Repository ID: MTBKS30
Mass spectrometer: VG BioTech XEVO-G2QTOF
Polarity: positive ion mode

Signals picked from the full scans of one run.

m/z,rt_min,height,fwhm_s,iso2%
97.969,0.21,5.0e1,4,-
141.958,0.39,3.9e1,9,-
97.968,0.52,7.8e1,3,-
97.971,0.55,5.7e1,2,-
68.983,0.74,1.0e2,3,-
110.008,0.76,5.1e2,4,-
179.048,0.99,7.5e2,3,-
144.012,0.99,1.0e2,4,-
309.092,0.99,6.6e1,3,-
116.019,0.99,2.0e2,4,-
162.022,1.01,4.4e2,4,-
233.061,1.01,2.0e2,4,-
308.091,1.01,7.3e2,4,-
142.034,1.01,6.1e1,5,-
162.016,1.38,7.6e1,6,-
144.008,1.40,7.0e1,4,-
136.063,1.88,4.1e2,2,-
135.039,1.99,3.7e1,3,-
163.040,1.99,3.8e2,4,-
163.038,2.00,4.3e2,3,-
103.051,2.27,5.3e1,3,-
120.080,2.28,3.4e2,3,-
692.184,2.47,1.2e2,3,-
691.190,2.48,1.8e2,2,-
163.039,2.55,8.6e1,3,-
273.060,2.55,3.7e1,6,-
517.125,2.57,5.9e1,4,-
145.028,2.68,4.2e2,6,-
163.038,2.69,4.3e3,5,-
135.044,2.70,3.5e2,2,-
117.035,2.70,1.8e2,5,-
89.041,2.71,8.5e1,5,-
319.150,2.88,2.8e2,3,-
277.131,2.89,1.2e2,2,-
287.054,3.04,3.1e3,4,-
758.221,3.04,1.4e3,2,-
611.168,3.04,3.4e2,4,-
449.106,3.05,2.0e3,4,-
450.111,3.05,1.6e3,2,-
288.058,3.05,1.2e3,4,-
757.218,3.05,5.1e2,4,-
451.106,3.05,2.9e2,4,-
449.108,3.15,2.0e3,2,-
450.114,3.15,1.3e3,2,-
147.064,3.15,3.9e1,8,-
597.177,3.16,4.0e1,5,-
163.039,3.39,1.1e2,2,-
165.014,3.90,9.6e1,4,-
303.049,3.91,3.7e3,4,3
137.024,3.91,2.0e2,2,-
123.043,3.91,7.2e1,3,-
201.060,3.91,4.2e1,3,-
153.018,3.92,2.3e2,5,-
121.030,4.17,1.4e2,4,-
105.036,4.18,3.7e1,2,-
287.054,4.19,3.9e3,4,-
153.016,4.19,2.1e2,5,-
165.018,4.19,1.6e2,2,-
153.019,4.20,3.2e2,5,-
404.177,4.60,3.6e1,2,-
572.274,4.61,1.5e2,1,-
593.300,4.61,1.1e2,3,-
590.279,4.62,1.4e3,3,14
415.226,4.62,6.9e1,2,-
574.279,4.62,4.4e1,2,-
169.083,4.63,1.9e2,3,-
265.159,4.63,1.3e2,4,-
554.269,4.64,5.2e1,4,-
135.115,4.88,2.9e2,6,-
107.085,4.88,3.7e1,3,-
136.124,4.88,3.1e1,3,-
739.369,5.09,9.6e1,2,-
171.079,5.25,1.6e2,3,-
404.192,5.25,1.4e2,2,-
122.028,5.26,6.1e2,4,-
301.179,5.26,5.4e2,3,-
265.160,5.26,1.9e2,4,-
255.173,5.26,3.8e1,5,-
590.270,5.30,8.8e1,7,-
123.082,5.40,4.7e1,6,-
169.085,5.48,7.9e2,5,-
123.079,5.52,3.3e2,5,-
169.086,5.57,7.9e2,5,-
567.226,5.79,2.5e3,7,-
532.207,5.79,1.4e2,7,-
569.241,5.79,1.2e2,7,-
169.085,5.80,2.4e3,6,-
125.087,5.85,4.2e1,9,-
123.080,5.88,4.4e2,6,-
169.087,6.03,1.7e2,1,-
486.261,6.03,5.5e1,3,-
171.098,6.17,2.7e1,3,-
505.229,6.19,4.1e1,4,-
533.220,6.20,5.9e1,4,-
169.086,6.22,4.0e2,4,-
471.274,6.23,3.0e2,3,-
551.226,6.23,2.1e2,4,-
435.251,6.30,1.1e2,5,-
435.260,6.52,1.2e2,1,-
689.365,6.70,4.3e1,4,-
